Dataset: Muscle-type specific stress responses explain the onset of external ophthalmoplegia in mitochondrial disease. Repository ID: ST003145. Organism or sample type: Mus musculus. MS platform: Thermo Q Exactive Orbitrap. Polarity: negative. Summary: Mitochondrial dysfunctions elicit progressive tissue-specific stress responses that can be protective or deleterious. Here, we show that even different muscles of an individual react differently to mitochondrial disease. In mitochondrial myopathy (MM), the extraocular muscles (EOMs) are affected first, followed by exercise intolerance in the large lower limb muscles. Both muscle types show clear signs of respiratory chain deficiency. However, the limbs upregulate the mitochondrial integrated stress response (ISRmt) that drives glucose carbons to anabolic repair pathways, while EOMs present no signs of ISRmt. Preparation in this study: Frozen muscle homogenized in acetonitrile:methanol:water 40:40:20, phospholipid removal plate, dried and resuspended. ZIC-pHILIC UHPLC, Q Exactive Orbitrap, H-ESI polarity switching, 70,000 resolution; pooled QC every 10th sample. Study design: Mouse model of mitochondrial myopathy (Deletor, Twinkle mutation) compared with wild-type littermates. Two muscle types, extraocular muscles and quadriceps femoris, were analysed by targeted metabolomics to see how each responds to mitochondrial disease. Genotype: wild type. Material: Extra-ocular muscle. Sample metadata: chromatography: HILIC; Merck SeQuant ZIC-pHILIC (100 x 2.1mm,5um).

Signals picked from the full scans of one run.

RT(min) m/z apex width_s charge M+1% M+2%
4.08 217.119 7.5e5 8 - - -
4.08 75.045 6.2e5 5 - - -
4.08 150.098 6.1e5 5 - - -
4.08 175.061 2.3e5 7 - - -
4.08 79.958 1.5e5 13 - - -
4.10 114.069 1.2e6 8 - - -
4.10 137.036 1.2e6 7 - - -
4.10 207.088 7.3e5 6 - - -
4.10 71.014 3.7e5 22 - - -
4.10 111.009 3.5e5 7 - - -
4.10 258.146 3.1e5 8 - - -
4.10 190.018 1.9e5 13 - - -
4.10 83.014 1.7e5 13 - - -
4.12 175.073 2.6e6 7 - - -
4.12 102.056 2.4e5 16 - - -
4.12 101.025 2.4e5 10 - - -
4.14 133.992 9.8e5 6 - - -
4.14 192.034 7.8e5 10 - - -
4.14 275.088 3.0e5 13 - - -
4.16 151.051 8.5e5 8 - - -
4.16 58.030 5.4e5 8 - - -
4.16 62.013 2.9e5 30 - - -
4.18 156.013 2.6e5 17 - - -
4.21 197.059 2.7e6 12 - - -
4.21 317.124 2.4e5 8 - - -
4.23 103.041 2.4e6 12 - - -
4.23 162.023 5.0e5 10 - - -
4.23 190.145 1.6e5 9 - - -
4.25 115.040 4.0e6 12 - - -
4.25 113.036 5.7e5 7 - - -
4.25 248.079 2.4e5 6 - - -
4.25 224.866 2.1e5 16 - - -
4.31 353.146 8.2e5 13 - - -
4.31 172.098 8.1e5 13 - - -
4.33 204.067 1.0e6 14 - - -
4.33 154.087 1.7e5 12 - - -
4.35 119.072 3.9e6 20 1 6 -
4.35 241.217 2.8e5 47 - - -
4.35 117.020 1.9e5 6 - - -
4.35 163.061 1.4e5 11 - - -
4.37 72.009 2.0e5 20 - - -
4.39 101.061 6.7e5 12 - - -
4.41 87.009 3.2e6 6 - - -
4.41 325.108 3.0e5 15 - - -
4.43 121.030 5.4e6 5 - - -
4.43 212.002 3.5e6 12 1 9 6
4.43 59.985 3.6e5 32 - - -
4.43 218.098 2.1e5 9 - - -
4.43 91.648 1.5e5 12 - - -
4.47 143.035 4.9e5 14 - - -
4.47 160.062 3.0e5 9 - - -
4.47 227.129 2.2e5 20 - - -
4.47 157.087 2.0e5 12 - - -
4.49 99.046 9.8e5 14 - - -
4.49 187.061 3.7e5 21 - - -
4.51 187.098 2.0e5 6 - - -
4.53 57.975 9.4e5 13 - - -
4.53 129.056 7.4e5 41 - - -
4.58 437.214 8.7e5 25 1 36 -
4.58 131.071 4.3e5 26 - - -
4.60 96.970 2.5e5 23 - - -
4.60 179.035 2.0e5 8 - - -
4.62 132.013 4.1e5 14 - - -
4.62 309.113 3.0e5 25 - - -
4.64 110.976 6.7e5 8 - - -
4.64 227.068 2.5e5 9 - - -
4.66 173.046 2.0e5 8 - - -
4.66 146.082 1.9e5 16 - - -
4.68 129.092 3.0e5 61 - - -
4.70 60.988 9.6e5 18 - - -
4.70 281.099 4.4e5 39 - - -
4.72 60.998 1.6e6 7 - - -
4.72 133.051 3.4e5 35 - - -
4.72 169.014 2.1e5 14 - - -
4.74 145.051 1.8e6 28 - - -
4.76 330.087 9.5e5 14 - - -
4.76 190.018 2.8e5 27 - - -
4.76 228.985 2.5e5 14 - - -
4.78 73.030 1.2e6 29 - - -
4.78 199.170 2.0e5 22 - - -
4.80 110.976 3.1e6 16 - - -
4.80 180.034 3.6e5 33 - - -
4.80 427.290 3.4e5 30 - - -
4.80 120.997 2.9e5 10 - - -
4.80 112.972 2.3e5 11 - - -
4.82 111.020 3.9e6 5 - - -
4.82 153.019 2.2e5 10 - - -
4.84 143.071 1.8e5 7 - - -
4.88 88.041 5.2e5 49 - - -
4.91 60.998 1.5e6 7 - - -
4.91 60.988 1.4e6 26 - - -
4.91 426.287 1.3e6 28 - - -
4.91 130.051 6.1e5 24 - - -
4.93 142.051 3.1e5 13 - - -
4.95 89.025 5.2e6 56 - - -
4.95 60.930 3.4e5 50 - - -
4.97 159.066 2.0e5 19 - - -
4.99 60.021 3.0e5 69 - - -
4.99 96.970 2.8e5 12 - - -
4.99 171.139 1.9e5 21 - - -
4.99 212.002 1.6e5 13 - - -
5.03 117.020 4.2e5 34 - - -
5.03 189.004 4.0e5 12 - - -
5.03 91.649 1.5e5 5 - - -
5.05 223.119 6.9e5 13 - - -
5.07 215.129 4.3e5 30 - - -
5.09 161.046 2.4e5 10 - - -
5.15 60.981 4.0e6 9 - - -
5.15 60.989 1.5e6 6 - - -
5.15 161.009 1.8e5 9 - - -
5.17 166.018 2.7e6 19 - - -
5.19 485.200 2.1e5 14 - - -
5.21 156.013 3.7e5 79 - - -
5.21 168.014 1.6e5 6 - - -
5.23 301.093 5.0e5 15 - - -
5.23 129.092 2.4e5 15 - - -
5.23 329.085 2.1e5 12 - - -
5.24 163.061 4.2e5 24 - - -
5.24 417.117 4.1e5 21 - - -
5.24 213.078 1.9e5 9 - - -
5.24 203.104 1.7e5 17 - - -
5.26 533.186 2.2e6 14 1 22 -
5.26 107.061 4.8e5 12 - - -
5.26 60.021 2.5e5 30 - - -
5.30 135.044 1.2e6 16 - - -
5.32 103.040 3.0e6 27 - - -
5.32 134.006 3.5e5 14 - - -
5.32 356.121 3.5e5 12 - - -
5.34 61.006 3.2e6 3 - - -
5.34 143.902 3.0e5 61 - - -
5.38 60.988 1.3e6 13 - - -
5.40 89.047 1.6e6 6 - - -
5.40 142.051 3.7e5 24 - - -
5.42 196.029 9.0e5 21 - - -
5.44 94.991 5.1e5 21 - - -
5.44 80.965 4.8e5 96 - - -
5.46 89.002 1.8e6 6 - - -
5.46 315.085 6.3e5 15 - - -
5.48 116.072 3.4e5 31 - - -
5.50 75.009 2.7e5 17 - - -
5.50 213.079 2.5e5 7 - - -
5.50 130.023 2.4e5 55 - - -
5.52 61.006 5.1e6 6 - - -
5.52 60.990 1.7e6 5 - - -
5.52 111.009 3.1e5 8 - - -
5.52 96.970 2.2e5 27 - - -
5.54 215.129 2.4e5 7 - - -
5.55 60.998 1.5e6 16 - - -
5.57 89.019 9.0e5 7 - - -
5.57 59.997 2.6e5 44 - - -
5.59 181.051 2.7e6 29 1 13 -
5.59 239.044 8.2e5 31 - - -
5.59 167.035 3.2e5 20 - - -
5.61 60.981 3.3e6 6 - - -
5.63 289.038 3.3e5 16 - - -
5.63 383.047 2.6e5 12 - - -
5.65 160.062 4.1e5 28 - - -
5.67 178.018 8.0e5 28 - - -
5.67 224.866 3.6e5 14 - - -
5.69 129.019 3.6e6 66 - - -
5.71 89.022 5.3e6 13 - - -
5.71 89.016 1.2e6 15 - - -
5.73 89.046 4.6e6 14 - - -
5.75 61.006 5.1e6 6 - - -
5.75 89.001 2.1e6 8 - - -
5.75 111.009 4.2e5 9 - - -
5.79 89.048 5.2e6 6 - - -
5.79 130.051 2.9e5 14 - - -
5.79 116.072 2.4e5 6 - - -
5.81 61.006 4.9e6 5 - - -
5.85 89.016 1.7e6 13 - - -
5.87 91.029 5.8e6 5 - - -
5.88 112.052 2.8e6 18 - - -
5.96 253.129 4.8e5 12 - - -
6.00 101.061 4.1e5 5 - - -
6.00 224.866 2.4e5 12 - - -
6.02 87.009 2.2e6 28 - - -
6.02 187.038 3.9e5 10 - - -
6.04 186.046 2.8e6 27 1 10 27
6.04 179.056 2.2e6 15 - - -
6.06 89.048 3.1e6 7 - - -
6.06 89.030 1.6e6 17 - - -
6.06 221.012 4.5e5 9 - - -
6.06 73.030 3.8e5 24 - - -
6.08 89.029 4.3e6 8 - - -
6.08 60.981 4.1e6 5 - - -
6.08 199.038 9.8e5 19 - - -
6.08 443.107 3.1e5 7 - - -
6.10 89.048 2.6e6 7 - - -
6.10 89.031 1.5e6 12 - - -
6.10 101.025 7.4e5 15 - - -
6.10 289.141 6.6e5 23 - - -
6.10 333.094 5.1e5 14 - - -
6.12 111.020 5.9e6 7 - - -
6.12 61.006 5.1e6 10 - - -
6.12 103.041 2.7e6 12 - - -
6.12 225.098 1.4e6 17 - - -
6.12 199.171 2.3e5 7 - - -
6.14 91.040 3.8e6 5 - - -
6.14 89.003 1.9e6 8 - - -
6.14 145.051 3.1e5 15 - - -
6.16 143.902 4.2e5 47 - - -
6.16 60.983 3.9e5 20 - - -
6.16 156.013 3.4e5 21 - - -
6.16 61.031 2.5e5 10 - - -
6.18 236.005 8.2e5 14 - - -
6.20 94.981 1.1e6 14 - - -
6.20 63.992 2.6e5 10 - - -
6.22 339.051 1.1e6 8 - - -
6.22 436.093 3.7e5 28 - - -
6.25 198.062 6.9e5 12 - - -
6.25 86.025 2.7e5 15 - - -
6.27 129.020 5.7e6 29 - - -
6.27 435.090 2.1e6 26 - - -
6.27 85.030 1.8e6 13 - - -
6.27 119.035 1.1e6 15 - - -
6.27 135.026 5.5e5 10 - - -
6.27 135.109 4.9e5 10 - - -
6.27 413.087 4.7e5 9 - - -
6.27 300.146 3.5e5 12 - - -
6.29 87.045 4.6e6 17 1 7 -
6.29 126.905 2.0e6 5 - - -
6.29 92.044 7.9e5 21 - - -
6.29 408.142 5.5e5 16 - - -
6.31 328.046 6.6e5 14 - - -
6.31 72.993 5.9e5 22 - - -
6.31 271.140 3.6e5 13 - - -
6.31 171.013 2.3e5 6 - - -
6.33 169.018 4.5e6 12 - - -
6.33 196.083 1.7e6 19 - - -
6.33 85.030 1.6e6 14 - - -
6.33 487.132 7.7e5 13 - - -
6.33 370.975 4.6e5 5 - - -
6.33 99.009 4.1e5 28 - - -
6.35 152.002 3.2e6 11 - - -
6.35 71.014 2.2e6 17 - - -
6.35 135.072 8.1e5 14 - - -
6.35 115.077 4.7e5 13 - - -
6.35 58.006 4.7e5 22 - - -
6.35 396.072 3.4e5 12 - - -
6.35 224.866 3.0e5 26 - - -
6.35 193.024 3.0e5 20 - - -
6.35 171.043 2.5e5 7 - - -
6.35 55.019 2.4e5 10 - - -
6.37 126.905 3.2e6 8 - - -
6.37 195.088 5.7e5 13 - - -
6.37 116.036 4.9e5 12 - - -
6.37 235.039 4.0e5 8 - - -
6.39 89.021 1.0e6 14 - - -
6.39 372.105 6.5e5 13 - - -
6.41 60.980 5.8e6 11 - - -
6.41 269.249 2.8e5 55 - - -
6.41 62.013 2.4e5 12 - - -
6.43 89.003 5.5e5 14 - - -
6.43 89.034 1.6e5 13 - - -
6.45 59.985 3.2e5 70 - - -
6.45 122.033 1.9e5 7 - - -
6.47 360.072 3.8e5 13 - - -
6.47 75.009 2.6e5 68 - - -
6.49 60.995 5.8e6 5 - - -
6.49 61.005 5.6e6 9 - - -
6.49 60.999 1.2e6 5 - - -
6.51 59.014 4.8e6 12 - - -
6.51 379.101 4.6e5 13 - - -
6.51 73.030 2.3e5 5 - - -
6.51 122.976 1.9e5 14 - - -
6.51 100.053 1.6e5 9 - - -
6.55 129.092 3.0e5 12 - - -
6.56 135.026 3.6e5 22 - - -
6.56 365.036 2.5e5 13 - - -
6.58 147.066 9.1e5 19 - - -
6.58 60.942 5.6e5 49 - - -
6.58 157.013 3.3e5 9 - - -
6.60 103.077 1.8e5 16 - - -
6.62 121.030 1.5e6 91 - - -
6.62 136.028 7.9e5 15 - - -
6.62 60.022 2.1e5 8 - - -
6.64 134.989 2.7e5 17 - - -
6.64 346.119 2.3e5 14 - - -
6.64 79.958 2.0e5 13 - - -
6.66 61.006 5.7e6 7 - - -
6.68 60.988 1.5e6 14 - - -
6.68 264.074 7.3e5 14 - - -
6.70 61.006 5.8e6 10 - - -
6.70 130.040 3.7e5 20 - - -
6.70 129.033 2.1e5 12 - - -
6.72 127.998 2.5e5 8 - - -
6.76 129.039 2.4e6 20 - - -
6.76 128.031 3.3e5 9 - - -
6.76 131.010 2.3e5 14 - - -
6.76 154.087 2.0e5 7 - - -
6.78 155.010 6.2e5 16 - - -
6.78 127.996 2.7e5 13 - - -
6.78 171.139 2.1e5 12 - - -
6.80 193.072 1.3e6 21 - - -
6.80 217.083 4.6e5 14 - - -
6.80 122.033 1.6e5 6 - - -
6.82 193.024 4.4e5 19 - - -
6.82 335.079 2.6e5 26 - - -
6.82 59.997 2.0e5 24 - - -
6.86 192.023 1.3e6 81 - - -
6.86 189.088 4.2e5 16 - - -
6.86 122.976 2.8e5 14 - - -
6.86 195.045 2.8e5 21 - - -
6.86 241.217 2.4e5 20 - - -
6.86 379.057 2.3e5 8 - - -
6.87 130.087 2.4e6 7 - - -
6.87 365.036 3.1e5 27 - - -
6.87 204.088 1.7e5 10 - - -
6.89 201.113 6.5e5 24 - - -
6.89 100.054 3.4e5 13 - - -
6.89 91.649 1.7e5 13 - - -
6.91 358.093 2.9e5 15 - - -
6.93 226.083 3.3e5 16 - - -
6.93 60.022 2.0e5 8 - - -
6.95 235.082 1.2e6 20 1 16 -
6.95 182.049 4.2e5 15 - - -
6.95 342.568 3.4e5 19 - - -
6.95 72.009 1.8e5 7 - - -
6.97 357.089 1.7e6 23 - - -
6.99 79.958 3.1e5 27 - - -
7.01 130.023 5.3e5 48 - - -
7.01 144.030 3.0e5 20 - - -
7.03 59.014 2.0e6 12 - - -
7.03 57.034 2.5e5 21 - - -
7.03 73.030 2.1e5 14 - - -
7.05 178.041 5.1e5 26 - - -
7.05 169.098 1.9e5 10 - - -
7.07 60.980 5.2e6 8 - - -
7.09 60.981 4.0e6 10 - - -
7.09 62.013 2.9e5 53 - - -
7.11 131.024 1.4e5 8 - - -
7.13 60.980 5.9e6 6 - - -
7.13 61.006 3.4e6 5 - - -
7.15 135.066 5.2e6 6 - - -
7.17 383.047 1.5e6 30 - - -
7.19 61.005 5.8e6 8 - - -
7.19 60.997 1.1e6 8 - - -
7.19 111.009 2.0e5 28 - - -
7.19 164.065 1.7e5 10 - - -
7.20 317.019 2.9e6 10 1 8 -
7.20 60.988 1.6e6 6 - - -
7.20 129.017 2.3e5 26 - - -
7.20 299.008 2.1e5 15 - - -
7.22 61.006 5.9e6 7 - - -
7.22 119.035 6.7e5 16 - - -
7.22 241.217 1.7e5 14 - - -
7.24 135.066 5.3e6 22 - - -
7.24 60.991 4.2e6 5 - - -
7.24 60.998 1.7e6 9 - - -
7.26 61.006 4.0e6 6 - - -
7.28 61.005 4.6e6 5 - - -
7.28 169.098 2.5e5 9 - - -
7.30 187.073 3.4e5 21 - - -
7.30 59.997 3.2e5 129 - - -
7.32 59.014 2.5e6 20 - - -
7.32 146.046 1.4e6 22 - - -
7.34 283.068 2.7e5 12 - - -
7.38 61.006 5.4e6 15 - - -
7.38 61.005 2.4e6 5 - - -
7.38 204.088 5.3e5 19 - - -
7.40 60.988 1.4e6 9 - - -
7.40 189.041 1.1e6 16 - - -
7.40 73.030 1.7e5 12 - - -
7.42 61.005 5.9e6 8 - - -
7.42 158.119 8.7e5 16 - - -
7.42 269.248 2.2e5 44 - - -
7.42 169.098 2.0e5 13 - - -
7.42 72.009 1.6e5 8 - - -
7.44 202.109 9.6e5 21 - - -
7.46 160.098 1.1e6 21 - - -
7.46 365.036 2.3e5 17 - - -
7.46 171.139 1.7e5 10 - - -
7.48 264.109 8.8e5 20 - - -
7.49 179.056 2.8e5 27 - - -
7.51 59.014 2.6e6 42 - - -
7.55 61.006 1.9e6 6 - - -
7.55 96.970 3.8e5 8 - - -
7.55 59.985 3.2e5 101 - - -
7.57 60.988 1.5e6 6 - - -
7.57 61.031 2.7e5 69 - - -
7.59 143.902 2.2e5 17 - - -
7.61 75.009 2.9e6 19 - - -
7.61 470.189 1.1e6 16 1 29 -
7.63 116.072 8.9e5 22 - - -
7.63 185.022 4.5e5 20 - - -
7.65 178.072 1.4e6 19 - - -
7.65 102.056 2.9e5 59 - - -
7.67 115.004 1.1e6 26 - - -
7.69 60.988 1.7e6 9 - - -
7.69 60.998 1.5e6 6 - - -
7.71 62.997 5.6e6 7 - - -
7.71 384.153 1.6e6 17 1 21 -
7.71 149.045 4.0e5 12 - - -
7.73 129.019 4.0e6 53 - - -
7.73 101.061 4.7e5 17 - - -
7.73 59.464 4.4e5 7 - - -
7.73 266.961 3.0e5 8 - - -
7.75 652.235 7.5e5 12 1 33 -
7.75 86.025 2.6e5 49 - - -
